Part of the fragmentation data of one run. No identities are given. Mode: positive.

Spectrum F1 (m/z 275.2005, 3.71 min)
55.0549 27
67.0550 35
69.0705 30
79.0219 8
79.0548 30
81.0704 66
83.0859 20
91.0546 52
93.0703 57
95.0859 39
97.0649 7
105.0702 98
107.0860 45
109.0652 23
109.1014 12
117.0696 7
119.0857 100
121.0649 9
121.1014 36
131.0857 25
133.1011 94
135.0809 10
135.1176 8
145.1012 42
147.1169 82
149.0959 25
157.1015 9
159.1172 27
161.1326 23
163.1119 21
171.1166 9
173.1323 8
208.8828 10
226.8961 8
257.1900 8
275.2000 98

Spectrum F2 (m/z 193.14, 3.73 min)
72.0449 4
100.0760 8
119.0493 100
120.0526 17
193.1416 12

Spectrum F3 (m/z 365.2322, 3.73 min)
55.0185 20
55.0548 43
57.0342 74
67.0549 68
79.0548 72
81.0703 95
83.0860 30
85.0653 28
91.0547 83
93.0702 61
95.0495 20
95.0859 41
97.1016 42
105.0702 56
107.0495 27
107.0860 56
109.0651 58
109.1013 37
117.0700 46
119.0859 100
121.1013 24
125.0966 36
129.0701 27
131.0856 65
133.1012 25
135.0806 62
143.0858 54
145.1011 83
147.0803 94
157.1010 45
159.1170 31
161.0958 48
163.1120 20
171.1173 21
175.1119 23
273.1845 66

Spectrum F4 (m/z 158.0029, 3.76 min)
55.9351 23
72.9376 3
74.9381 5
76.9335 2
78.9975 20
88.9688 4
90.9480 5
97.0079 27
106.9922 100
107.9506 4
114.9717 3
115.9642 14
117.9350 3
117.9596 8
125.0025 95
125.9608 2
128.9507 27
133.9745 2
135.9453 13
146.9612 6
153.9557 4
158.0028 2

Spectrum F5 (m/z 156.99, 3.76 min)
53.9398 4
61.0113 2
72.9377 3
74.9381 19
78.9975 18
92.9484 6
97.0079 29
106.9922 93
110.0715 2
113.9638 3
114.9657 2
115.9642 62
125.0025 100
126.9554 6
133.9497 2
133.9745 10

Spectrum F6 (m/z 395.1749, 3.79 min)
98.0967 100
99.1000 4
182.1538 18
311.1167 53
312.1186 5

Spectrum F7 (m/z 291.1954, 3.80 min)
55.0549 31
57.0342 62
64.9876 14
64.9913 37
67.0548 42
69.0704 15
79.0548 64
81.0704 73
83.0859 28
91.0545 44
93.0702 64
95.0860 42
97.1017 31
105.0703 40
107.0858 58
109.0649 62
109.1014 32
117.0700 32
119.0857 63
121.0650 29
121.1012 34
123.0801 12
125.0961 11
129.0698 13
131.0856 58
133.1011 13
135.0804 100
135.1172 13
143.0854 28
145.1010 54
147.0802 57
149.0964 33
161.0961 26
171.1174 12
273.1847 35
291.1948 56

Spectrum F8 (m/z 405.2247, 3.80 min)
95.0859 7
127.9047 6
256.9933 6
387.2150 9
399.1122 6
405.2224 100

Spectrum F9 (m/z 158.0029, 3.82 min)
55.9351 21
72.9376 3
74.9380 5
76.9334 2
78.9975 20
88.9688 4
90.9480 5
97.0079 30
106.9922 100
107.9506 4
114.9717 4
115.9642 14
117.9349 2
117.9595 9
125.0025 99
125.9610 3
128.9507 29
130.0078 2
133.9748 2
135.9452 13
146.9612 8
153.9558 4
158.0028 2

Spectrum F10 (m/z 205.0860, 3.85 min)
71.0497 5
81.0702 6
84.9601 25
91.0547 2
93.0702 6
95.0496 2
95.0857 11
105.0700 14
107.0857 6
113.0960 6
113.9638 8
117.0701 5
119.0855 6
121.0649 16
121.1013 14
131.0855 22
135.0801 4
145.0648 9
145.1008 11
147.1167 17
149.0960 100
150.0995 7
159.0803 32
159.1165 5
161.1325 3
162.0673 7
162.9735 2
163.0748 5
163.1476 2
173.0596 6
177.0909 96
178.0944 8
180.9841 3
182.9142 5
187.1481 20
205.0858 90

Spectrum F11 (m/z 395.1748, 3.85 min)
98.0967 100
182.1536 19
311.1167 52

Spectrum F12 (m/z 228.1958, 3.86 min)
55.0549 19
57.0342 3
57.0706 3
67.0548 41
69.0704 21
71.0494 2
79.0544 8
81.0703 39
83.0860 39
85.0651 5
86.0132 2
93.0703 11
95.0859 100
96.0893 3
97.0651 6
97.1017 25
105.0701 3
107.0856 3
108.0875 2
109.1013 78
111.0807 3
111.1163 3
119.0853 12
123.1165 11
133.1011 12
139.1109 2
142.9503 5
147.1168 10
149.1322 4
175.1476 16
193.1582 4
210.1868 3
212.0654 18

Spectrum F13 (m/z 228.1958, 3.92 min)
55.0549 20
67.0549 38
69.0705 22
79.0547 3
81.0705 45
82.0738 2
83.0861 46
85.0652 8
91.0548 3
93.0702 12
95.0860 100
96.0893 3
97.0654 4
97.1015 22
99.0812 2
105.0704 7
107.0859 8
109.1015 71
110.1053 2
111.0807 9
119.0857 17
121.1015 3
123.0811 3
123.1172 7
133.1011 14
135.1167 3
137.0963 3
142.9507 6
147.1168 8
149.1330 2
151.1486 2
175.1484 16
212.0655 4

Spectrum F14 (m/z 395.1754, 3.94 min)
98.0968 100
182.1539 12
311.1172 48
312.1190 5
395.1726 3

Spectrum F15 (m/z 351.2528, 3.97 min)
55.0548 9
67.0548 46
69.0704 21
79.0547 40
81.0703 57
91.0546 29
93.0701 69
95.0859 45
105.0701 64
107.0857 56
109.1013 21
117.0699 19
119.0856 77
121.1013 52
129.0694 8
131.0853 32
133.1012 92
135.1166 60
143.0851 6
145.1010 44
147.1167 95
149.1324 39
157.1010 17
159.1168 37
161.1322 56
163.1477 8
171.1167 27
173.1319 14
175.1480 31
185.1323 24
189.1275 7
199.1475 19
213.1628 7
241.1941 30
259.2053 100
260.2085 14

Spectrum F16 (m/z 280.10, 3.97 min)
65.9608 2
149.0232 11
201.0461 28
202.0490 4
219.0567 81
220.0599 16
280.0963 100

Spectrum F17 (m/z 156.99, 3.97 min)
53.9398 3
61.0113 2
72.9377 3
74.9381 23
78.9975 17
92.9485 7
95.0495 4
97.0079 32
102.0916 6
106.9922 100
110.0716 2
113.9637 3
114.9660 2
115.9642 79
125.0026 100
126.9553 6
133.9500 2
133.9746 11

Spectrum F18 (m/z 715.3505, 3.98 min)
63.9081 11
63.9119 40
203.0536 3
237.8369 3
262.2519 10
347.0950 14
363.0899 16
421.1389 3
443.2216 3
443.9370 3
493.1496 20
549.2093 11
553.2978 83
554.3068 7
605.2735 5
715.3493 100

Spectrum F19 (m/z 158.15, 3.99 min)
55.9351 24
57.0705 2
63.0027 2
72.9376 4
73.9455 2
76.9334 3
78.9975 20
88.9689 4
90.9481 5
95.0494 3
97.0079 29
102.0916 9
106.9921 100
107.9506 4
114.9717 3
117.9350 3
117.9596 12
125.0025 99
125.9610 2
128.9507 30
130.0078 2
135.9452 16
146.9612 8
153.9557 4
158.1537 21

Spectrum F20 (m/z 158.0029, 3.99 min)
55.9351 19
57.0706 2
72.9377 3
74.9381 6
76.9335 3
78.9975 20
88.9689 3
90.9481 4
95.0496 3
97.0080 27
102.0917 8
106.9922 100
107.9507 4
114.9717 3
115.9643 15
117.9350 2
117.9597 9
125.0026 88
125.9610 2
128.9508 24
133.9746 2
135.9454 12
146.9613 6
153.9559 4
158.0027 2

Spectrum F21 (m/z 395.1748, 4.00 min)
98.0967 100
182.1537 16
311.1168 46
312.1172 3

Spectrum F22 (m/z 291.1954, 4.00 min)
55.0186 20
55.0549 44
57.0342 27
67.0548 41
69.0704 22
79.0547 57
81.0703 90
83.0860 32
91.0546 35
93.0702 49
95.0495 27
95.0859 31
97.1015 37
105.0701 41
107.0493 17
107.0857 46
109.0650 39
117.0700 51
119.0856 100
121.0648 38
121.1010 24
123.0803 17
125.0961 31
131.0855 50
133.1010 24
135.0804 95
143.0853 25
145.1011 69
147.0802 83
149.0960 28
157.1011 25
159.1169 18
161.0958 36
249.1485 28
273.1844 34
291.1953 29

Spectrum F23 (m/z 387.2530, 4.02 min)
55.0549 4
69.0341 8
83.0498 2
93.0701 2
95.0861 7
105.0701 2
107.0856 7
109.1018 7
119.0857 10
121.1015 4
123.0807 2
133.1014 7
135.0805 100
136.0834 2
137.0597 14
137.0961 10
145.1012 9
149.0964 5
159.1168 7
167.0709 2
169.1014 8
171.1171 5
173.1326 6
181.0493 8
185.1328 2
187.1482 2
199.1481 5
201.1640 14
239.1794 21
305.2268 4
323.2355 7
347.1524 4

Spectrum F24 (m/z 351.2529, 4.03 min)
57.0342 9
67.0549 39
69.0704 18
79.0548 38
81.0704 51
83.0861 12
91.0546 30
93.0703 81
95.0859 55
105.0702 52
107.0858 61
109.1015 24
117.0701 12
119.0857 69
121.1013 54
131.0857 22
133.1012 78
135.1168 54
143.0855 12
145.1012 39
147.1168 95
149.1323 39
157.1015 13
159.1166 32
161.1324 69
163.1118 8
163.1484 12
171.1166 31
173.1327 18
175.1478 30
185.1324 30
199.1488 16
231.2108 9
241.1951 30
259.2055 100
333.1642 9

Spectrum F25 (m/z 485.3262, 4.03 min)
63.9882 34
81.0704 21
93.0704 20
95.0859 52
105.0703 25
107.0859 40
109.1015 28
119.0857 56
121.1014 35
131.0855 26
133.1013 57
135.1168 18
145.1012 63
147.1168 37
157.1015 25
159.1167 49
161.1325 21
165.0910 18
171.1169 43
173.0961 19
173.1325 48
175.1122 19
175.1480 29
177.0912 18
177.1637 18
185.1326 28
187.1481 80
189.1275 32
189.1635 29
201.1637 73
203.1795 48
213.1275 19
215.1429 65
231.1377 21
467.3158 100
468.3189 22

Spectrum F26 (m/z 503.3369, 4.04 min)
64.0005 45
81.0702 13
95.0860 28
107.0860 27
109.1018 25
119.0857 33
121.1019 20
131.0856 17
133.1015 31
135.1171 13
137.0958 12
145.1012 46
147.1170 19
157.1012 11
159.1167 23
161.1326 15
165.0913 15
171.1163 23
173.0959 17
173.1322 26
175.1482 15
185.1325 17
187.1480 58
189.1270 19
189.1636 24
197.1323 15
201.1274 11
201.1634 39
203.1794 32
215.1430 42
229.1589 13
231.1378 20
233.1534 17
247.1693 11
467.3152 100
468.3217 23

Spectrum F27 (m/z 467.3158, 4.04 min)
81.0704 36
93.0702 31
95.0860 73
105.0702 32
107.0492 26
107.0858 55
109.1014 62
119.0857 96
121.1014 45
123.0806 61
133.1011 61
137.0963 59
145.1012 93
147.0804 60
147.1166 53
157.1012 26
159.1169 51
161.1327 37
165.0910 45
171.1166 36
173.0961 36
173.1323 50
175.1118 34
175.1480 45
185.1329 28
187.1482 72
189.1275 29
189.1638 46
197.1324 38
201.1638 71
203.1792 64
215.1429 76
231.1379 100
233.1532 54
241.1951 35
467.3165 62

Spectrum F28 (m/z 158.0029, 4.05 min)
55.9351 18
63.0028 2
72.9377 3
74.9381 6
76.9335 3
78.9975 19
88.9689 3
90.9481 4
95.0495 2
97.0079 28
102.0916 7
106.9922 100
107.9507 4
114.9718 3
115.9643 14
117.9351 2
117.9596 8
125.0026 88
128.9508 23
133.9745 2
135.9454 12
146.9613 6
153.9556 4
158.0027 2

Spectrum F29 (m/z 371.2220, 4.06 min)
109.1015 4
119.0859 4
135.0805 8
137.0962 4
145.1015 4
159.1165 4
187.1115 4
189.0910 4
201.1273 6
229.1224 16
269.1532 3
307.2050 5
325.2162 16
353.2108 100
354.2157 11
371.2214 5

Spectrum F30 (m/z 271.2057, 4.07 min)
65.9635 21
71.0496 23
81.0704 37
93.0702 24
95.0860 36
104.0707 9
105.0704 26
107.0859 37
109.0650 31
109.1015 31
119.0857 58
121.1013 35
123.1169 11
131.0854 30
133.1011 27
143.0854 11
145.1009 39
147.1169 12
149.0962 20
157.1012 37
159.1164 41
163.1116 19
169.1010 9
171.1164 25
173.1321 9
175.1116 9
177.1272 11
185.1328 11
197.1327 21
201.1636 29
211.0748 10
213.0900 25
213.1637 68
215.1430 10
253.1960 42
271.2057 100

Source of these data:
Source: Euphorbiaceae
Acquired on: Q-Exactive Plus
Preparation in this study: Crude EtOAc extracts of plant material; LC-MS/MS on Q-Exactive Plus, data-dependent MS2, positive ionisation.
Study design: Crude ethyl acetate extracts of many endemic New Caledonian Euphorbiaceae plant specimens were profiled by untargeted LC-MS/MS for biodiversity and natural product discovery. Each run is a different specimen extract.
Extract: ethyl acetate
Setting: New Caledonia
Method: Q-Exactive Plus, ddMS2, positive mode
Material: plant crude extract
Project: New Caledonian Euphorbiaceae part2
